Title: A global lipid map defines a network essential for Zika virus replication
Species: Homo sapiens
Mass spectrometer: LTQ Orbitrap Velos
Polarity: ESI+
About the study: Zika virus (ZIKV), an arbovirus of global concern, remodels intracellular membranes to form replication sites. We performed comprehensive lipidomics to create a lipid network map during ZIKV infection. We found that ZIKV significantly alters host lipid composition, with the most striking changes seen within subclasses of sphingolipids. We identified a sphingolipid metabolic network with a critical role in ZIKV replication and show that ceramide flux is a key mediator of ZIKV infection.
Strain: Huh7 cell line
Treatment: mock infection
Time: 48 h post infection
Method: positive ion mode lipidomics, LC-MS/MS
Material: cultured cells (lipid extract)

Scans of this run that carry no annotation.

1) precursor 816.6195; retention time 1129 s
[389.364, 23], [629.671, 51], [630.686, 62], [631.587, 317], [675.530, 759], [758.532, 999]

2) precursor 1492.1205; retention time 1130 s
[732.553, 563], [733.552, 856], [734.558, 500], [746.565, 84], [747.548, 122], [748.598, 77], [758.560, 569], [759.565, 999], [760.559, 543], [772.692, 86], [773.601, 157], [774.550, 95], [916.672, 41], [917.762, 30], [941.618, 26], [942.712, 73], [943.712, 45], [1432.408, 31], [1433.171, 115]

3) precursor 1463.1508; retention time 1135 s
[705.529, 605], [719.547, 35], [758.523, 999], [772.515, 89], [888.694, 22], [941.551, 939]

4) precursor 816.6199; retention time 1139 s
[629.688, 32], [630.715, 62], [631.653, 221], [675.508, 386], [758.636, 999]

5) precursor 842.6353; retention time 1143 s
[655.584, 60], [656.718, 69], [657.647, 396], [701.614, 54], [783.582, 103], [784.601, 999]

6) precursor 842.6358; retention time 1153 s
[655.731, 60], [656.664, 170], [657.661, 893], [701.643, 272], [783.664, 244], [784.651, 999]

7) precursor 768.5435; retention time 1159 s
[91.054, 21], [95.085, 49], [109.101, 27], [119.085, 24], [121.101, 30], [133.101, 20], [135.117, 24], [146.982, 999], [149.132, 22], [184.073, 187], [203.180, 23], [204.183, 21], [265.253, 26], [266.257, 22], [339.289, 97], [340.293, 137], [341.296, 78], [453.239, 25], [563.503, 469], [585.485, 606], [626.523, 37], [627.525, 276], [709.478, 165], [768.550, 80]

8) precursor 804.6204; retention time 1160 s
[184.073, 999], [227.900, 38], [275.975, 40], [343.194, 237], [361.076, 50], [390.034, 45], [457.202, 433], [465.667, 43], [475.212, 147], [500.257, 56], [555.934, 35], [663.531, 71], [708.141, 44]

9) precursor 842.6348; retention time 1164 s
[656.658, 38], [657.544, 153], [701.495, 999], [784.553, 309]

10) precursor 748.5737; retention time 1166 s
[125.000, 21], [184.073, 999], [185.077, 245], [186.077, 100]

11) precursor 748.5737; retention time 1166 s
[184.027, 999], [185.017, 263], [186.014, 103], [624.484, 43]

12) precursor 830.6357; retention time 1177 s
[643.446, 31], [644.950, 49], [645.669, 200], [647.535, 101], [689.681, 75], [743.564, 53], [770.486, 62], [771.462, 999], [772.553, 470], [787.395, 80]

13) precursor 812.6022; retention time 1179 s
[183.979, 999], [184.998, 186], [186.027, 31], [207.970, 77], [605.510, 68], [627.541, 101], [714.582, 44], [725.436, 78], [754.584, 21]

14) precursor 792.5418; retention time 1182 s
[95.085, 26], [109.101, 23], [119.085, 22], [125.000, 20], [184.073, 999], [203.179, 25], [365.305, 130], [607.557, 23], [651.534, 184]

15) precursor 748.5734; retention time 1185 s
[183.998, 999], [184.998, 270], [186.026, 82], [364.225, 162], [385.210, 63], [624.505, 28], [730.484, 35]

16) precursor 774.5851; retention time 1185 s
[183.997, 283], [185.004, 76], [186.072, 27], [385.206, 305], [390.193, 999], [633.502, 25], [650.609, 36], [716.536, 92], [756.604, 124]

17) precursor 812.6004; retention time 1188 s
[184.073, 999], [185.077, 195], [186.078, 65], [207.998, 157], [605.551, 46], [627.533, 31]

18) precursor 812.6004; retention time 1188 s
[184.003, 620], [185.006, 131], [186.030, 34], [207.972, 131], [605.516, 119], [627.485, 999], [628.375, 20], [714.531, 43], [725.499, 128], [753.635, 29], [754.562, 97]

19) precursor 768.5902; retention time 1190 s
[184.040, 430], [625.558, 62], [626.607, 215], [627.521, 999], [709.497, 79]

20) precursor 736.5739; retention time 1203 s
[125.000, 23], [184.073, 999], [185.077, 249], [186.078, 102]

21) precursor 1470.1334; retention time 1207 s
[734.665, 568], [735.659, 999], [736.619, 522], [748.667, 75], [749.715, 147], [750.659, 66], [917.728, 28], [918.782, 67], [919.818, 46], [1411.173, 55]

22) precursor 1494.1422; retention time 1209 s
[734.624, 938], [748.645, 144], [760.646, 999], [774.665, 148], [917.674, 59], [943.654, 54], [1435.183, 62]

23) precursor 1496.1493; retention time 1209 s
[734.625, 632], [735.614, 939], [736.603, 471], [748.605, 80], [749.652, 138], [750.620, 79], [760.624, 569], [761.649, 999], [762.590, 469], [774.645, 78], [775.682, 177], [776.763, 74], [917.633, 32], [918.677, 66], [919.789, 43], [943.790, 30], [944.655, 52], [945.775, 46], [1436.376, 34], [1437.182, 117]

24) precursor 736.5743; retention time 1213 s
[184.011, 999], [184.989, 260], [186.037, 104]

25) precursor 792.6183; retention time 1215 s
[184.001, 125], [605.515, 27], [606.619, 34], [607.564, 206], [612.572, 25], [651.511, 999], [734.554, 41]

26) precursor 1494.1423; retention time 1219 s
[734.568, 999], [748.573, 136], [760.597, 961], [761.609, 41], [762.713, 30], [774.605, 141], [917.685, 55], [943.705, 89], [944.784, 40], [945.761, 33], [1435.231, 56]

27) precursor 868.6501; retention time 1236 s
[504.457, 184], [586.309, 44], [603.462, 24], [683.779, 254], [808.635, 130], [809.798, 69], [810.669, 999], [811.359, 21]

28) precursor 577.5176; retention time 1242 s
[121.084, 29], [123.025, 37], [125.138, 16], [135.148, 58], [137.067, 43], [149.051, 36], [151.080, 51], [153.087, 19], [163.113, 36], [165.109, 34], [177.045, 14], [191.164, 15], [221.251, 31], [237.187, 32], [239.175, 270], [247.234, 113], [265.212, 604], [266.224, 26], [267.290, 14], [321.249, 99], [323.378, 13], [341.346, 17], [503.531, 83], [521.529, 24], [577.522, 999]

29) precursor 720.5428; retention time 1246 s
[577.601, 101], [578.672, 227], [579.602, 999]

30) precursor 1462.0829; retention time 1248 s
[577.559, 714], [603.594, 999], [718.456, 449], [744.000, 51], [744.633, 500]

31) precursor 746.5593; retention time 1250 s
[184.073, 999], [185.077, 89], [265.253, 27], [266.257, 48], [603.530, 94], [604.539, 115], [605.542, 942]

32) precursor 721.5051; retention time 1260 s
[184.024, 221], [186.195, 25], [578.426, 83], [579.493, 137], [580.562, 999], [597.612, 97], [636.603, 31], [663.856, 97], [703.494, 156]

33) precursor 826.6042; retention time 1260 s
[119.086, 23], [184.073, 999], [185.077, 264], [186.078, 59], [203.179, 67], [205.989, 22], [308.350, 22], [330.280, 22], [341.305, 337], [419.298, 20], [603.493, 23], [627.535, 648]

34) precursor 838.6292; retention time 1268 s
[184.036, 999], [653.681, 239], [779.617, 33]

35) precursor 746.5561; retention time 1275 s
[184.034, 422], [185.034, 74], [603.592, 88], [604.642, 130], [605.577, 999]

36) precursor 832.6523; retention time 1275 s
[146.982, 133], [184.073, 374], [205.163, 35], [299.295, 40], [468.371, 37], [547.323, 42], [614.336, 30], [648.566, 154], [649.573, 999], [745.482, 51], [773.568, 269]

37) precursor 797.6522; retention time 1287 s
[183.992, 999], [185.008, 25], [613.503, 91], [614.557, 80], [655.670, 72], [656.559, 592], [737.478, 546], [738.485, 495], [755.555, 75], [779.608, 170]

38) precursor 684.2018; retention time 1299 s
[147.066, 73], [149.045, 313], [167.055, 48], [207.033, 83], [221.084, 514], [223.063, 72], [225.043, 292], [239.095, 193], [266.284, 103], [266.999, 83], [281.051, 192], [285.010, 194], [295.103, 36], [299.062, 149], [324.985, 20], [341.018, 999], [355.070, 776], [359.028, 874], [400.985, 172], [415.037, 42], [418.996, 40], [429.089, 444], [475.004, 79], [489.058, 30]

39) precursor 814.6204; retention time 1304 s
[184.029, 999], [185.002, 188], [186.010, 33], [530.258, 21]

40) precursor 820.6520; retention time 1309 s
[92.967, 31], [93.069, 42], [118.109, 31], [120.966, 81], [132.946, 29], [135.920, 33], [139.982, 28], [146.982, 65], [164.009, 80], [184.073, 999], [189.899, 27], [271.282, 26], [289.227, 32], [293.285, 28], [343.197, 61], [422.039, 29], [425.998, 31], [478.333, 64], [601.497, 33], [631.048, 34], [636.580, 38], [637.572, 413], [657.570, 98], [679.562, 394], [761.554, 108]

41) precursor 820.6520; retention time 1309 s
[184.080, 31], [506.223, 28], [635.576, 52], [640.669, 22], [664.788, 25], [679.533, 999], [760.732, 44], [761.555, 433], [762.595, 417], [777.463, 201]

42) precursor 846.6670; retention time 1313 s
[184.076, 47], [478.387, 22], [479.508, 20], [506.560, 26], [562.295, 43], [661.681, 109], [705.633, 475], [786.651, 47], [787.752, 115], [788.679, 999], [800.620, 31]

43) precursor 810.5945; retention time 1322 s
[146.982, 999], [184.073, 54], [265.253, 21], [467.253, 54], [605.550, 497], [627.531, 808], [751.524, 301], [810.598, 113]

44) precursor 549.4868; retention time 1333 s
[219.187, 54], [237.198, 118], [239.187, 54], [264.247, 100], [265.198, 36], [311.250, 41], [313.253, 999], [530.576, 57], [531.536, 62], [549.482, 169]

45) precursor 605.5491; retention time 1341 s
[135.053, 32], [137.025, 21], [149.067, 36], [151.160, 27], [153.094, 10], [163.110, 20], [165.111, 22], [177.113, 10], [179.180, 12], [193.100, 11], [247.171, 99], [249.222, 40], [263.969, 12], [265.181, 496], [267.193, 143], [321.215, 74], [323.267, 17], [325.271, 14], [531.502, 63], [549.515, 18], [587.527, 35], [605.546, 999]

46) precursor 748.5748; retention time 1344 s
[605.622, 100], [606.670, 157], [607.587, 999]

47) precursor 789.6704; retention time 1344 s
[184.005, 999], [185.023, 217], [186.027, 56], [506.237, 50], [745.561, 23], [746.549, 28], [770.702, 20], [771.781, 58]

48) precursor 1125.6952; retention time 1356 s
[99.133, 70], [167.066, 63], [179.025, 56], [267.104, 66], [283.805, 68], [458.240, 60], [468.418, 56], [565.570, 63], [577.755, 75], [584.388, 53], [731.271, 139], [772.293, 61], [784.839, 68], [787.332, 595], [843.394, 999], [899.457, 881], [955.520, 285], [1011.572, 140]

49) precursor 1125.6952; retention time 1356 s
[621.838, 28], [636.615, 22], [809.790, 30], [813.627, 24], [821.830, 44], [827.652, 53], [830.535, 22], [836.708, 21], [843.127, 86], [889.356, 32], [899.526, 395], [917.601, 25], [945.442, 31], [955.453, 783], [956.351, 24], [1011.715, 999], [1050.840, 26], [1066.961, 87], [1067.756, 303], [1107.777, 208], [1116.775, 48]

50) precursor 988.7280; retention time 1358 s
[375.127, 26], [539.962, 21], [552.599, 28], [606.407, 39], [616.795, 48], [646.549, 456], [650.470, 30], [664.652, 107], [762.674, 25], [778.411, 30], [795.690, 41], [808.734, 52], [821.718, 190], [822.665, 55], [824.608, 79], [825.698, 44], [836.772, 27], [848.632, 61], [863.907, 34], [903.436, 33], [906.493, 96], [908.009, 63], [920.631, 72], [928.480, 41], [930.632, 34], [970.689, 999], [971.831, 48]

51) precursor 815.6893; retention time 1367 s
[184.005, 999], [185.002, 279], [186.038, 73], [630.581, 119], [797.664, 145]
